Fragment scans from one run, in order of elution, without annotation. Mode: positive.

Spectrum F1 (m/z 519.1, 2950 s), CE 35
176.9 ... 96, 188.2 ... 73, 214.9 ... 42, 247.0 ... 95, 270.5 ... 185
271.1 ... 152, 296.2 ... 91, 327.1 ... 135, 338.2 ... 59, 340.7 ... 49
350.4 ... 75, 376.0 ... 60, 396.4 ... 116, 411.4 ... 95, 415.5 ... 83
421.0 ... 126, 438.3 ... 201, 454.6 ... 89, 457.1 ... 152, 458.3 ... 126
460.1 ... 53, 464.5 ... 42, 474.4 ... 148, 475.4 ... 49, 495.8 ... 78
499.1 ... 78, 501.2 ... 999, 510.3 ... 273

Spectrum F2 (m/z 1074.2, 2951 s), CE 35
473.4 ... 300, 779.3 ... 428, 825.5 ... 195, 960.9 ... 145, 1040.5 ... 999
1059.8 ... 259

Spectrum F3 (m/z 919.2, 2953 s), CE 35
287.0 ... 999

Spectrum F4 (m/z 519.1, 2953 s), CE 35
173.3 ... 79, 238.2 ... 73, 259.1 ... 40, 263.2 ... 73, 268.1 ... 117
309.3 ... 67, 335.3 ... 80, 337.4 ... 47, 339.1 ... 51, 340.5 ... 67
347.4 ... 44, 357.0 ... 69, 366.2 ... 96, 381.2 ... 79, 390.0 ... 85
398.2 ... 58, 437.6 ... 166, 439.1 ... 94, 454.6 ... 78, 459.1 ... 160
483.5 ... 226, 501.3 ... 999, 502.1 ... 47, 509.8 ... 53

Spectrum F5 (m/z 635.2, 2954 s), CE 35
209.0 ... 45, 357.1 ... 278, 387.1 ... 999, 573.0 ... 40, 598.9 ... 111
604.8 ... 154, 617.2 ... 76

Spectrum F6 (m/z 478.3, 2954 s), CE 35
135.0 ... 189, 136.9 ... 60, 163.9 ... 86, 253.3 ... 66, 254.2 ... 83
273.0 ... 115, 288.9 ... 97, 290.0 ... 107, 291.3 ... 61, 292.5 ... 118
295.1 ... 56, 307.2 ... 81, 309.0 ... 999, 316.3 ... 103, 342.9 ... 81
344.0 ... 163, 348.2 ... 96, 375.9 ... 111, 391.1 ... 69, 392.2 ... 60
397.2 ... 71, 409.5 ... 120, 415.0 ... 51, 434.0 ... 360, 435.4 ... 283
442.9 ... 71, 460.1 ... 230, 461.1 ... 273

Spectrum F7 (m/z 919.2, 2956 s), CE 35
287.1 ... 999

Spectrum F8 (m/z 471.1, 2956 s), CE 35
223.0 ... 999, 385.1 ... 158

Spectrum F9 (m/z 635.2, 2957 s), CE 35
208.9 ... 48, 337.1 ... 48, 357.1 ... 335, 387.1 ... 999, 599.0 ... 88
604.6 ... 76, 616.8 ... 77

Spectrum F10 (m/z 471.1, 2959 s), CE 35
223.0 ... 999, 385.1 ... 176

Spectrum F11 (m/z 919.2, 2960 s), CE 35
287.0 ... 999, 288.1 ... 249

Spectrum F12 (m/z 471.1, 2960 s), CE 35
223.0 ... 888, 224.0 ... 999, 385.2 ... 47, 386.1 ... 264, 454.2 ... 63

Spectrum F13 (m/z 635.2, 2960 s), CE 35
209.0 ... 43, 357.1 ... 210, 387.2 ... 999, 599.2 ... 95, 604.8 ... 145
616.7 ... 45

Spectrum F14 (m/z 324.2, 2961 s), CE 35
268.1 ... 999

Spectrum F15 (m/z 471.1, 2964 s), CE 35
223.0 ... 999, 385.1 ... 159

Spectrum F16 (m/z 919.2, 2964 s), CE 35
287.0 ... 999, 288.0 ... 215

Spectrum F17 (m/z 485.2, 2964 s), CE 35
145.2 ... 140, 174.1 ... 180, 191.1 ... 109, 204.0 ... 345, 236.9 ... 369
266.3 ... 251, 267.2 ... 194, 291.3 ... 256, 297.0 ... 263, 301.1 ... 320
315.4 ... 334, 327.5 ... 256, 346.2 ... 356, 368.4 ... 538, 371.1 ... 236
376.3 ... 608, 379.2 ... 257, 390.3 ... 203, 398.3 ... 181, 411.4 ... 119
420.4 ... 133, 427.1 ... 369, 439.7 ... 307, 441.2 ... 619, 442.5 ... 223
467.1 ... 999, 469.1 ... 123, 476.0 ... 874

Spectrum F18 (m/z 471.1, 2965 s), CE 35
223.0 ... 999, 224.0 ... 939, 385.1 ... 62, 386.2 ... 196, 454.2 ... 84

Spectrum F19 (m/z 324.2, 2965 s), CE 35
268.1 ... 999

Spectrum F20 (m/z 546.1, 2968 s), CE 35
349.0 ... 999

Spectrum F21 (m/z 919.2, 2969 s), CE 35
287.1 ... 999, 288.1 ... 185

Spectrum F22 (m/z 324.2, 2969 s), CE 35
268.1 ... 999

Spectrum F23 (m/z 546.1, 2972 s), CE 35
349.0 ... 999

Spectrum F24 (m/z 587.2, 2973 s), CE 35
274.3 ... 60, 307.1 ... 282, 309.2 ... 835, 321.1 ... 999, 323.2 ... 152
333.2 ... 199, 339.2 ... 254, 351.1 ... 262, 355.1 ... 51, 375.2 ... 137
393.0 ... 70, 399.5 ... 50, 417.2 ... 75, 421.4 ... 44, 439.2 ... 83
457.1 ... 40, 495.4 ... 57, 513.2 ... 64, 521.1 ... 551, 539.1 ... 242
551.2 ... 60, 556.5 ... 211, 557.1 ... 956, 567.4 ... 63, 568.3 ... 180
569.3 ... 545

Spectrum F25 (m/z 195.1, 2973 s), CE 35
137.9 ... 47, 176.9 ... 999

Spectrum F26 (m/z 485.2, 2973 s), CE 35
237.1 ... 123, 245.2 ... 147, 253.1 ... 123, 267.2 ... 98, 275.4 ... 178
297.0 ... 329, 300.3 ... 133, 323.2 ... 164, 329.0 ... 133, 343.0 ... 144
361.2 ... 119, 362.2 ... 137, 364.6 ... 83, 399.2 ... 112, 402.9 ... 170
404.4 ... 194, 410.3 ... 112, 411.3 ... 326, 413.0 ... 116, 419.5 ... 197
428.2 ... 87, 441.0 ... 94, 449.3 ... 94, 452.8 ... 98, 457.2 ... 222
467.3 ... 999, 474.6 ... 651, 485.1 ... 129

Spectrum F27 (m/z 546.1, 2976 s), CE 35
349.0 ... 999

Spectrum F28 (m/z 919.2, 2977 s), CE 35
287.0 ... 999

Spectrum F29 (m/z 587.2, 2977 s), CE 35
277.1 ... 49, 291.0 ... 60, 307.2 ... 118, 308.5 ... 45, 309.2 ... 605
321.1 ... 999, 322.8 ... 55, 333.1 ... 83, 338.6 ... 58, 339.2 ... 171
351.2 ... 181, 363.1 ... 66, 375.3 ... 163, 417.2 ... 46, 439.3 ... 80
521.2 ... 391, 539.3 ... 271, 550.2 ... 49, 557.1 ... 928, 568.2 ... 61
569.2 ... 300

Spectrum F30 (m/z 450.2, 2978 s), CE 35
144.8 ... 46, 148.9 ... 139, 153.1 ... 49, 167.0 ... 999, 181.0 ... 52
209.2 ... 246, 221.1 ... 124, 230.9 ... 88, 233.1 ... 101, 248.6 ... 397
249.2 ... 106, 251.1 ... 229, 255.3 ... 65, 256.9 ... 96, 275.2 ... 492
284.1 ... 51, 293.1 ... 223, 301.2 ... 87, 303.2 ... 93, 333.4 ... 74
369.3 ... 62, 379.1 ... 173, 397.2 ... 312, 404.2 ... 208, 415.1 ... 185
429.1 ... 45, 432.2 ... 390, 433.2 ... 121

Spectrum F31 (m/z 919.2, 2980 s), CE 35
287.0 ... 999

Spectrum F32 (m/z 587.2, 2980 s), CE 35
184.0 ... 44, 277.1 ... 73, 294.3 ... 81, 307.2 ... 115, 309.2 ... 979
321.1 ... 970, 323.1 ... 138, 325.3 ... 44, 333.2 ... 121, 339.0 ... 237
345.4 ... 57, 351.0 ... 160, 363.2 ... 75, 375.2 ... 211, 417.2 ... 107
439.3 ... 77, 511.3 ... 60, 513.5 ... 47, 521.2 ... 599, 539.2 ... 496
541.4 ... 59, 543.6 ... 77, 556.7 ... 304, 557.3 ... 999, 569.1 ... 296

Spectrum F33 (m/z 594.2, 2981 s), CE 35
231.0 ... 226, 248.5 ... 142, 365.1 ... 54, 366.9 ... 96, 388.9 ... 165
406.9 ... 569, 424.8 ... 559, 460.1 ... 999, 509.3 ... 85, 535.0 ... 48
553.1 ... 127, 576.5 ... 68

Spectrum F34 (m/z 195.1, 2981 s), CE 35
138.0 ... 63, 177.0 ... 999

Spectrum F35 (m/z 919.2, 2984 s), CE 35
287.0 ... 999

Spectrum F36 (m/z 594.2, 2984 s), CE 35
231.0 ... 161, 248.9 ... 188, 367.1 ... 134, 384.0 ... 62, 389.0 ... 149
406.7 ... 558, 424.8 ... 541, 460.1 ... 999, 509.2 ... 134, 535.0 ... 50
551.4 ... 53, 552.9 ... 208, 576.2 ... 63

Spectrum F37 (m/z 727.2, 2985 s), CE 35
275.1 ... 192, 316.1 ... 196, 358.9 ... 192, 365.7 ... 789, 383.9 ... 217
419.1 ... 185, 438.1 ... 219, 438.7 ... 900, 474.6 ... 179, 499.3 ... 126
507.2 ... 267, 548.3 ... 784, 574.1 ... 310, 596.4 ... 203, 609.2 ... 141
629.0 ... 899, 636.7 ... 308, 649.6 ... 310, 653.2 ... 178, 664.8 ... 220
671.6 ... 167, 680.9 ... 148, 681.7 ... 157, 691.2 ... 420, 697.3 ... 196
705.0 ... 547, 708.2 ... 256, 709.2 ... 999

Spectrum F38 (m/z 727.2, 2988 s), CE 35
291.1 ... 174, 293.2 ... 114, 388.4 ... 240, 409.2 ... 98, 429.8 ... 136
437.0 ... 122, 451.2 ... 113, 483.7 ... 604, 548.4 ... 56, 574.0 ... 999
575.4 ... 279, 577.6 ... 230, 588.4 ... 582, 597.6 ... 133, 598.3 ... 54
616.5 ... 70, 636.1 ... 612, 678.1 ... 516, 683.2 ... 279, 708.1 ... 350
709.5 ... 146, 710.5 ... 430, 712.4 ... 130

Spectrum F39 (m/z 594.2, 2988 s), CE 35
231.0 ... 134, 243.1 ... 50, 248.9 ... 280, 260.8 ... 68, 285.0 ... 43
302.9 ... 83, 311.0 ... 94, 319.2 ... 40, 320.9 ... 54, 328.9 ... 51
367.1 ... 216, 369.3 ... 41, 384.0 ... 55, 384.6 ... 45, 389.0 ... 306
404.8 ... 57, 406.0 ... 60, 406.9 ... 403, 424.6 ... 418, 460.1 ... 999
465.3 ... 57, 509.1 ... 78, 531.1 ... 50, 535.1 ... 62, 553.0 ... 226
573.9 ... 53, 576.1 ... 95

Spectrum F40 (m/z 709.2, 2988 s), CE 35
260.2 ... 473, 261.3 ... 173, 277.3 ... 775, 299.3 ... 488, 309.1 ... 360
337.0 ... 406, 343.4 ... 259, 355.1 ... 792, 374.3 ... 545, 397.2 ... 213
405.7 ... 196, 435.4 ... 146, 463.3 ... 147, 497.2 ... 267, 499.4 ... 475
513.5 ... 225, 517.2 ... 170, 528.9 ... 288, 547.1 ... 789, 563.0 ... 211
607.3 ... 345, 649.2 ... 250, 661.1 ... 210, 663.3 ... 284, 672.6 ... 226
676.2 ... 401, 690.0 ... 289, 691.2 ... 999

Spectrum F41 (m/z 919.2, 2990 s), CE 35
287.0 ... 999, 288.1 ... 262

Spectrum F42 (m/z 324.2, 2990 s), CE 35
268.1 ... 999

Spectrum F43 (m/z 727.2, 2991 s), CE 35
321.1 ... 146, 341.2 ... 81, 357.2 ... 87, 373.1 ... 185, 385.3 ... 83
434.3 ... 191, 445.5 ... 123, 471.2 ... 57, 494.9 ... 258, 532.3 ... 76
573.0 ... 178, 581.2 ... 84, 601.1 ... 118, 606.1 ... 56, 607.6 ... 234
621.3 ... 158, 622.8 ... 77, 683.4 ... 202, 708.8 ... 999, 709.7 ... 47

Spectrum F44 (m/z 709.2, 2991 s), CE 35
299.1 ... 116, 431.6 ... 55, 444.6 ... 138, 461.0 ... 112, 493.4 ... 61
503.2 ... 69, 511.2 ... 93, 547.2 ... 999, 563.2 ... 94, 568.2 ... 40
628.1 ... 80, 635.6 ... 44, 665.1 ... 92, 686.4 ... 52, 691.3 ... 211

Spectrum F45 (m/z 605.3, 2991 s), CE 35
327.3 ... 310, 345.2 ... 90, 425.1 ... 49, 569.1 ... 689, 586.5 ... 82
587.1 ... 999

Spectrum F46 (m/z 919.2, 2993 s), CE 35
287.0 ... 999, 288.1 ... 236

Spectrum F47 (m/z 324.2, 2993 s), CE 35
268.1 ... 999

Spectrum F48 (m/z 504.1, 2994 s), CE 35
309.0 ... 40, 349.0 ... 999, 382.3 ... 47, 459.3 ... 48, 463.7 ... 43
469.5 ... 41, 485.4 ... 88, 486.2 ... 66

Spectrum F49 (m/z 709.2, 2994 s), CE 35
200.9 ... 99, 275.2 ... 62, 299.1 ... 421, 304.9 ... 84, 354.6 ... 64
355.3 ... 149, 371.0 ... 106, 401.4 ... 108, 416.3 ... 76, 418.2 ... 98
467.1 ... 58, 479.3 ... 49, 480.4 ... 76, 493.2 ... 75, 499.5 ... 104
529.4 ... 66, 539.5 ... 70, 547.1 ... 999, 552.9 ... 172, 563.2 ... 110
573.2 ... 60, 582.3 ... 102, 645.0 ... 142, 661.4 ... 233, 665.6 ... 96
681.9 ... 82, 690.5 ... 107, 691.4 ... 201

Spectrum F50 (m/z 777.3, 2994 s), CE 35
292.1 ... 55, 356.1 ... 196, 379.2 ... 42, 383.2 ... 70, 384.2 ... 223
385.3 ... 70, 397.2 ... 999, 398.3 ... 99, 413.3 ... 60, 427.2 ... 82
428.2 ... 819, 429.4 ... 161, 565.3 ... 150, 566.2 ... 101, 579.3 ... 146
580.3 ... 747, 581.3 ... 849, 582.3 ... 229, 671.2 ... 47, 711.4 ... 45
729.4 ... 452, 730.3 ... 231, 759.3 ... 405

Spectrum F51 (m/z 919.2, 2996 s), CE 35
287.0 ... 999, 288.1 ... 325

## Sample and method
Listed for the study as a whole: Daucus carota, Capsicum annuum, Malus pumila, Brassica oleracea var. italica
Instrument: LTQ-FT (Thermo Fisher Scientific)
This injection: isolate: KDRI2022_SE62_KP004; tissue: root; organism: Daucus carota
Data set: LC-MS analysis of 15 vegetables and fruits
